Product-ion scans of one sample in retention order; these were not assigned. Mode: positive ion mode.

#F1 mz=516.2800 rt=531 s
**Large (>30%)** 133.086; 167.070; 173.060; 175.075; 201.091
**Medium (10-30%)** 113.060; 174.063; 185.081; 217.086; 219.101; 273.134
**Small (<10%)** 168.074; 172.091; 177.112; 229.107; 302.153; 303.123; 324.165

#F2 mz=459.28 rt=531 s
**Large (>30%)** 113.060; 133.086
**Medium (10-30%)** 105.034; 114.063; 175.075; 177.112
**Small (<10%)** 134.089; 219.101; 225.043

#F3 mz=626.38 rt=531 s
**Large (>30%)** 197.117; 239.128; 241.143
**Medium (10-30%)** 133.086; 177.091; 179.107; 195.102; 240.131
**Small (<10%)** 149.096; 151.112; 283.154

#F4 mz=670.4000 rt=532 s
**Large (>30%)** 197.117; 239.128; 241.143
**Medium (10-30%)** 151.112; 177.091; 179.107; 195.102; 240.131
**Small (<10%)** 149.096; 169.122; 283.154; 285.170; 359.029

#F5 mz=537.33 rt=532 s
**Large (>30%)** 133.086; 167.055; 239.128; 299.062; 300.062
**Medium (10-30%)** 113.060; 149.045; 167.070; 195.102; 241.143; 301.059; 344.976; 359.028; 415.036
**Small (<10%)** 177.112; 185.081; 197.117; 239.095

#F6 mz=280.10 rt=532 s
**Large (>30%)** 149.023; 160.989; 179.000
**Medium (10-30%)** 118.943; 136.953
**Small (<10%)** 113.060; 150.027; 180.003; 183.078

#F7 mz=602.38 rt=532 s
**Large (>30%)** 133.086; 173.060
**Medium (10-30%)** 141.091; 157.086; 177.112; 209.153; 217.086
**Small (<10%)** 131.070; 134.089; 153.091; 154.099; 163.148; 185.117; 191.143; 237.148; 255.159; 281.174; 303.123

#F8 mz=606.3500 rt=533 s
**Large (>30%)** 133.086; 173.060; 175.075; 219.102
**Medium (10-30%)** 174.063; 176.079; 177.112; 201.091; 217.086; 591.338
**Small (<10%)** 197.117; 209.154; 239.128; 241.143; 281.175; 325.164; 367.211; 589.321

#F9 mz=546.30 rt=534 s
**Large (>30%)** 113.060; 133.086; 175.075; 546.296
**Medium (10-30%)** 177.113; 219.102
**Small (<10%)** 114.063; 167.070; 173.060; 174.063; 176.078; 201.091; 293.139; 531.279

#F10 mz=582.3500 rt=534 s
**Large (>30%)** 197.117; 239.128; 241.143
**Medium (10-30%)** 133.086; 151.112; 179.107
**Small (<10%)** 195.102; 240.131

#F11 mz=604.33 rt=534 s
**Large (>30%)** 133.086; 173.060; 175.075; 219.102
**Medium (10-30%)** 157.086; 174.063; 177.112; 201.091; 217.086; 367.212
**Small (<10%)** 141.091; 189.091; 209.153; 218.089; 239.127; 281.175; 589.323

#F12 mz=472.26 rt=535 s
**Large (>30%)** 113.060; 133.086; 173.060; 175.075
**Medium (10-30%)** 105.034; 174.063; 201.091; 217.086; 219.102
**Small (<10%)** 103.076; 106.052; 114.063; 167.070; 177.112

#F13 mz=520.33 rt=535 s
**Large (>30%)** 113.060; 133.086; 167.070; 175.075; 299.061; 300.061
**Medium (10-30%)** 149.045; 167.055; 176.079; 177.112; 185.081; 201.091; 219.102; 239.127; 301.059; 344.976; 359.028
**Small (<10%)** 345.975

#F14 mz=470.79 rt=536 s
**Large (>30%)** 113.060; 133.086; 173.060
**Medium (10-30%)** 217.086
**Small (<10%)** 105.034; 106.052; 114.063; 167.070; 174.063; 177.113

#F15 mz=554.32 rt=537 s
**Large (>30%)** 133.086; 197.117; 241.143
**Medium (10-30%)** 151.112; 155.070; 167.070; 177.113; 179.107; 198.121; 242.147
**Small (<10%)** 169.122; 173.060; 175.075; 185.081; 225.112; 253.107; 255.139; 273.132

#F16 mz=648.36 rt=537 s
**Large (>30%)** 173.060; 175.075; 217.086; 219.101
**Medium (10-30%)** 174.063; 201.091; 239.127; 367.211
**Small (<10%)** 145.065; 157.086; 177.112; 189.091; 249.185; 259.169; 277.180; 305.175; 368.215; 633.345

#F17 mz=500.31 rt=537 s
**Large (>30%)** 113.060
**Medium (10-30%)** 105.034; 106.052; 133.086; 167.070; 173.060; 175.075
**Small (<10%)** 114.063; 217.086; 219.102

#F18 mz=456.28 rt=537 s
**Large (>30%)** 113.060
**Medium (10-30%)** 133.086; 173.060; 175.075
**Small (<10%)** 105.034; 106.052; 114.063; 177.112; 219.102

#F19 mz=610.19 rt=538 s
**Large (>30%)** 239.128; 241.143
**Medium (10-30%)** 133.086; 149.096; 177.091; 179.107; 195.102; 197.117; 240.131
**Small (<10%)** 151.112; 193.122; 242.147; 285.010; 299.061; 355.069

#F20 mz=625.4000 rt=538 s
**Large (>30%)** 239.128
**Medium (10-30%)** 177.091; 195.102; 240.131
**Small (<10%)** 133.086; 149.096; 283.154

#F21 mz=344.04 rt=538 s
**Large (>30%)** 98.985; 174.992
**Medium (10-30%)** 89.060
**Small (<10%)** 133.086; 175.075; 176.989; 251.000

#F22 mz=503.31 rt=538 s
**Large (>30%)** 113.060; 133.086; 175.075
**Medium (10-30%)** 105.034; 106.052; 114.063; 167.070; 177.113; 219.101
**Small (<10%)** 134.089; 169.086; 176.079; 225.111; 293.137; 299.061; 418.994; 487.257; 501.268

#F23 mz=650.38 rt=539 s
**Large (>30%)** 173.060; 175.075; 219.102
**Medium (10-30%)** 174.063; 176.079; 177.112; 197.117; 201.091; 217.086; 239.128; 241.143; 325.165; 367.212; 648.307
**Small (<10%)** 277.180; 368.215; 633.348; 635.364

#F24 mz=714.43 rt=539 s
**Large (>30%)** 197.117; 239.128; 241.143
**Medium (10-30%)** 151.112; 177.091; 179.107; 195.102; 240.131
**Small (<10%)** 149.096; 177.112; 193.122; 283.153; 285.169

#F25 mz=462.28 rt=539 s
**Large (>30%)** 113.060; 133.086; 359.028
**Medium (10-30%)** 106.052; 167.056; 167.070; 360.029; 361.026
**Small (<10%)** 102.068; 105.034; 114.063; 134.089; 149.045; 177.112; 223.063; 225.043; 225.112; 341.017

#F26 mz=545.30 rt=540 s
**Large (>30%)** 113.060; 133.086; 173.060; 175.075; 545.293
**Medium (10-30%)** 201.091; 217.086; 219.102
**Small (<10%)** 114.063; 121.065; 167.070; 174.063; 176.079; 177.113; 239.128; 543.276

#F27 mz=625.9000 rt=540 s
**Large (>30%)** 239.128
**Medium (10-30%)** 177.091; 195.102; 240.131; 241.143
**Small (<10%)** 133.086; 149.096; 197.117; 283.153

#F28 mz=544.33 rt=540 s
**Large (>30%)** 113.060; 133.086; 173.060; 175.076
**Medium (10-30%)** 167.070; 201.091; 217.086; 219.102
**Small (<10%)** 114.063; 131.070; 174.063; 176.079; 177.113; 185.081

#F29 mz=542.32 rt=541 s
**Large (>30%)** 113.060; 133.086; 173.060; 197.117; 241.143
**Medium (10-30%)** 151.112; 167.070; 179.107; 198.120; 217.086; 242.147
**Small (<10%)** 123.117; 131.070; 169.122; 174.063; 177.113; 185.081; 273.135

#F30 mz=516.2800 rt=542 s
**Large (>30%)** 173.060; 175.075
**Medium (10-30%)** 113.060; 133.086; 174.063; 201.091; 217.086; 219.102
**Small (<10%)** 167.070; 177.112; 501.270

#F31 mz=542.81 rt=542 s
**Large (>30%)** 113.060; 133.086; 173.060; 197.117; 241.143
**Medium (10-30%)** 167.070; 175.075; 179.107; 217.086; 242.146
**Small (<10%)** 114.064; 131.070; 151.112; 174.063; 177.113; 185.081; 198.121; 219.102

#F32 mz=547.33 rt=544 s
**Large (>30%)** 133.086; 175.076; 545.294
**Medium (10-30%)** 114.063; 167.070; 176.079; 177.113; 201.091; 219.102; 293.138
**Small (<10%)** 134.090; 173.060; 219.136; 225.111; 239.128; 241.144; 251.091; 531.283

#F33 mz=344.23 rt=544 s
**Large (>30%)** 98.985; 174.992
**Medium (10-30%)** 89.060
**Small (<10%)** 133.086; 175.075; 176.989; 251.000

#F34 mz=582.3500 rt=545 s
**Large (>30%)** 197.117; 241.143
**Medium (10-30%)** 151.112; 179.107
**Small (<10%)** 133.086

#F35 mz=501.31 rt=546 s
**Large (>30%)** 113.060; 133.086
**Medium (10-30%)** 105.034; 173.060; 175.075
**Small (<10%)** 114.063; 177.113; 219.102

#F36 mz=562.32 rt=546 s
**Large (>30%)** 133.086; 173.060; 175.075; 201.091
**Medium (10-30%)** 167.070; 174.063; 176.079; 177.112; 202.094; 217.086; 219.101
**Small (<10%)** 129.070; 157.065; 220.104; 239.128; 367.213; 545.296; 547.312

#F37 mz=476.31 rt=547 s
**Large (>30%)** 113.060; 133.086; 175.075
**Medium (10-30%)** 105.034; 106.052; 167.070; 176.079; 177.113; 195.102; 201.091; 219.102; 239.127
**Small (<10%)** 131.071; 134.089; 173.060; 225.044; 239.094; 459.258

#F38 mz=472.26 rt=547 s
**Large (>30%)** 173.060; 175.075
**Medium (10-30%)** 105.034; 113.060; 133.086; 174.063; 201.091; 217.086; 219.102
**Small (<10%)** 106.052; 167.070; 177.112

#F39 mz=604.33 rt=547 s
**Large (>30%)** 133.086; 173.060; 175.075
**Medium (10-30%)** 174.063; 201.091; 217.086; 219.102
**Small (<10%)** 145.065; 177.112; 189.091; 218.089; 239.127; 275.128; 303.123; 367.211; 589.320

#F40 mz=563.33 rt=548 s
**Large (>30%)** 133.086; 175.075; 201.091; 219.102
**Medium (10-30%)** 167.070; 173.060; 174.063; 176.079; 177.112; 202.094; 239.127; 547.311
**Small (<10%)** 129.070; 195.101; 197.117; 241.143; 367.213; 545.295

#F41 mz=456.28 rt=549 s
**Large (>30%)** 113.060; 173.060
**Medium (10-30%)** 105.034; 106.052; 133.086; 167.070; 175.075
**Small (<10%)** 114.063; 174.063; 177.113; 217.086; 219.101

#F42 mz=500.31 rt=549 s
**Large (>30%)** 113.060
**Medium (10-30%)** 105.034; 133.086; 173.060; 175.075
**Small (<10%)** 114.063; 174.063; 177.113; 217.086; 219.102

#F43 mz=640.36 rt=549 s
**Large (>30%)** 133.086; 197.117; 239.128; 241.143
**Medium (10-30%)** 151.112; 177.112; 179.107; 183.065; 195.102; 209.154; 225.112; 227.091; 237.148; 240.132; 251.091; 253.106; 271.117; 281.175

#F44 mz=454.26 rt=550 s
**Large (>30%)** 113.060; 133.086; 173.060
**Medium (10-30%)** 106.052; 167.070
**Small (<10%)** 105.034; 177.113; 217.086

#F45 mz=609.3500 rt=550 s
**Large (>30%)** 197.117; 241.143
**Medium (10-30%)** 133.086; 151.112; 179.107; 239.128; 355.070
**Small (<10%)** 169.122; 195.102; 239.095; 285.009; 299.062

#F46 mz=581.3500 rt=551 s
**Large (>30%)** 133.086; 167.070; 239.128
**Medium (10-30%)** 177.091; 177.112; 185.081; 195.102; 197.117; 240.131; 241.143
**Small (<10%)** 134.089; 139.076; 149.096; 150.078; 151.112; 179.106; 229.107; 273.133

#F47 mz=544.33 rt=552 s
**Large (>30%)** 113.060; 133.086; 167.070; 173.060; 175.075
**Medium (10-30%)** 174.063; 177.113; 217.086; 219.101
**Small (<10%)** 114.063; 139.076; 145.065; 168.074; 176.078; 185.081; 189.091; 201.091; 239.128

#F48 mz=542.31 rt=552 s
**Large (>30%)** 113.060; 133.086; 167.070; 173.060; 197.117; 241.144
**Medium (10-30%)** 217.086
**Small (<10%)** 139.075; 151.112; 168.074; 174.063; 177.113; 179.107; 185.081; 198.121; 199.169; 242.147; 303.122

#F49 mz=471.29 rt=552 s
**Large (>30%)** 173.060
**Medium (10-30%)** 106.052; 113.060; 133.086; 167.070; 174.063; 217.086
**Small (<10%)** 105.034; 177.112

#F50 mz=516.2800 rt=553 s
**Large (>30%)** 173.060; 175.075
**Medium (10-30%)** 113.060; 133.086; 174.063; 201.091; 217.086; 219.102
**Small (<10%)** 167.070; 177.112

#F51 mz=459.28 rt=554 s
**Large (>30%)** 113.060; 133.086; 175.076
**Medium (10-30%)** 105.034; 114.063; 161.060; 167.070; 177.113; 219.101
**Small (<10%)** 134.089; 167.055; 169.086; 173.060; 225.043; 239.127; 293.138; 299.061; 443.228

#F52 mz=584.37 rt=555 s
**Large (>30%)** 197.117; 241.143
**Medium (10-30%)** 133.086; 151.112; 167.070; 179.107; 239.128; 242.147
**Small (<10%)** 123.117; 169.122; 177.113; 195.102; 198.121

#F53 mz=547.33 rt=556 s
**Large (>30%)** 133.086; 175.076
**Medium (10-30%)** 114.063; 167.070; 177.113; 219.102; 225.112; 293.138; 545.293
**Small (<10%)** 134.089; 173.060; 176.079; 179.106; 203.107; 219.135; 239.127; 265.143; 531.279

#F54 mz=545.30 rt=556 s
**Large (>30%)** 113.060; 133.086; 173.060; 175.075
**Medium (10-30%)** 219.102; 543.278
**Small (<10%)** 114.063; 167.070; 174.063; 176.079; 177.113; 217.086; 279.159; 545.295

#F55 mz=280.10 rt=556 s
**Large (>30%)** 149.023; 160.989; 179.000
**Medium (10-30%)** 118.943; 136.953; 150.027
**Small (<10%)** 105.034; 113.060; 175.075; 180.003

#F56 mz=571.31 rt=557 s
**Large (>30%)** 133.086; 167.070; 201.091
**Medium (10-30%)** 177.112; 185.081; 273.133; 569.307
**Small (<10%)** 129.070; 139.075; 150.078; 157.065; 168.074; 202.094; 211.096; 229.106; 251.091; 253.105; 271.134

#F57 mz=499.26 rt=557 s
**Large (>30%)** 113.060; 133.086; 173.060; 175.075
**Medium (10-30%)** 105.034; 217.086; 219.102
**Small (<10%)** 106.052; 114.063; 167.070; 174.063; 177.113; 499.253

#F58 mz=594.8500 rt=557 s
**Large (>30%)** 133.086; 167.070; 239.095; 285.010; 286.010; 299.062; 355.070
**Medium (10-30%)** 167.056; 177.112; 185.081; 225.112; 227.091; 253.107; 287.007; 303.020; 356.070; 418.995; 593.316

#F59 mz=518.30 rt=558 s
**Large (>30%)** 133.086; 173.060; 175.075; 299.061
**Medium (10-30%)** 113.060; 149.045; 167.055; 174.063; 176.079; 177.112; 201.091; 217.086; 219.102; 300.062; 344.976
**Small (<10%)** 167.070; 359.027; 503.286

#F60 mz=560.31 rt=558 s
**Large (>30%)** 173.060; 175.075
**Medium (10-30%)** 133.086; 174.063; 217.086; 219.102
**Small (<10%)** 167.070; 177.112; 201.091; 367.211; 545.294

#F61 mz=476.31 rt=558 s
**Large (>30%)** 113.060; 133.086; 175.075; 201.091
**Medium (10-30%)** 105.034; 106.052; 167.070; 176.079; 177.113; 195.101; 219.102; 239.127
**Small (<10%)** 102.068; 131.070; 134.089; 177.091; 202.095; 299.061

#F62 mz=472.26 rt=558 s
**Large (>30%)** 106.052; 133.086; 167.070; 173.060; 175.075
**Medium (10-30%)** 105.034; 113.060; 174.063; 177.112; 201.091; 217.086; 219.102
**Small (<10%)** 150.078; 168.074

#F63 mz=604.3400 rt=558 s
**Large (>30%)** 133.086; 173.060; 175.075; 201.091
**Medium (10-30%)** 167.070; 174.063; 217.086; 219.102
**Small (<10%)** 129.070; 157.065; 177.112; 183.081; 189.091; 239.128; 303.123; 367.212; 589.321

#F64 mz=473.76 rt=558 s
**Large (>30%)** 133.086; 167.070; 173.060; 175.076
**Medium (10-30%)** 105.034; 106.052; 113.060; 174.063; 177.112; 201.091; 217.086; 219.102
**Small (<10%)** 168.074; 176.079; 251.092

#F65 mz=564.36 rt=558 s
**Large (>30%)** 133.086; 167.070; 175.076; 219.102; 239.128
**Medium (10-30%)** 176.079; 177.112; 195.102; 201.091; 547.312
**Small (<10%)** 168.074; 173.060; 185.081; 197.117; 220.105; 225.112; 241.144; 353.196

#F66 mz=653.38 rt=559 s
**Large (>30%)** 197.117; 239.128; 241.143
**Medium (10-30%)** 151.112; 179.107
**Small (<10%)** 149.096; 169.122; 177.091; 195.102; 240.131

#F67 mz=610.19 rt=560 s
**Large (>30%)** 197.117; 241.143
**Medium (10-30%)** 151.112; 179.107; 242.147
**Small (<10%)** 133.086; 169.122; 198.121; 285.009; 355.070

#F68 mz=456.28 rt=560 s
**Large (>30%)** 113.060; 133.086; 173.060
**Medium (10-30%)** 105.034; 106.052; 167.070; 175.076
**Small (<10%)** 114.063; 174.063; 177.112; 201.091; 217.086; 219.102

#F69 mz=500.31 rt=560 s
**Large (>30%)** 113.060; 133.086; 173.060
**Medium (10-30%)** 105.034; 175.076
**Small (<10%)** 106.052; 114.063; 167.070; 174.063; 177.113; 217.086; 219.102

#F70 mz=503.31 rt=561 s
**Large (>30%)** 113.060; 133.086; 175.076
**Medium (10-30%)** 105.034; 114.063; 161.060; 167.070; 177.113; 219.101
**Small (<10%)** 106.053; 134.090; 173.059; 201.091; 205.086; 225.112; 239.128; 293.139; 418.994

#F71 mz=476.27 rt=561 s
**Large (>30%)** 106.052; 113.060; 133.086; 167.070; 175.076; 201.091
**Medium (10-30%)** 105.034; 176.079; 177.113; 195.101; 219.102; 239.127
**Small (<10%)** 102.068; 131.070; 134.089; 177.091; 202.095; 459.258

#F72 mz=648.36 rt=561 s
**Large (>30%)** 173.060; 175.075; 201.091; 217.086; 219.102
**Medium (10-30%)** 174.063; 367.212
**Small (<10%)** 145.065; 177.112; 189.091; 218.090; 239.128; 275.128; 277.180; 303.123; 307.154; 351.181; 633.345

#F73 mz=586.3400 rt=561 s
**Large (>30%)** 133.086; 167.070; 173.060; 197.117; 241.143
**Medium (10-30%)** 151.112; 179.107; 217.086; 242.147
**Small (<10%)** 123.117; 139.076; 145.065; 169.122; 174.063; 177.113; 185.081; 198.121; 303.122

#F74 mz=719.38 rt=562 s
**Large (>30%)** 241.143; 719.382
**Medium (10-30%)** 179.107; 197.117; 242.147
**Small (<10%)** 151.112; 152.115; 169.122; 173.060; 175.075; 177.113; 180.110; 198.121; 239.128; 240.131; 243.149

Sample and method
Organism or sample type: Theonella swinhoei
Instrument: Q Exactive
Preparation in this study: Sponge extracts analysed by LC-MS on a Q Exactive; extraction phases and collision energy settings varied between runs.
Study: Theonella swinhoei (white chemotype)
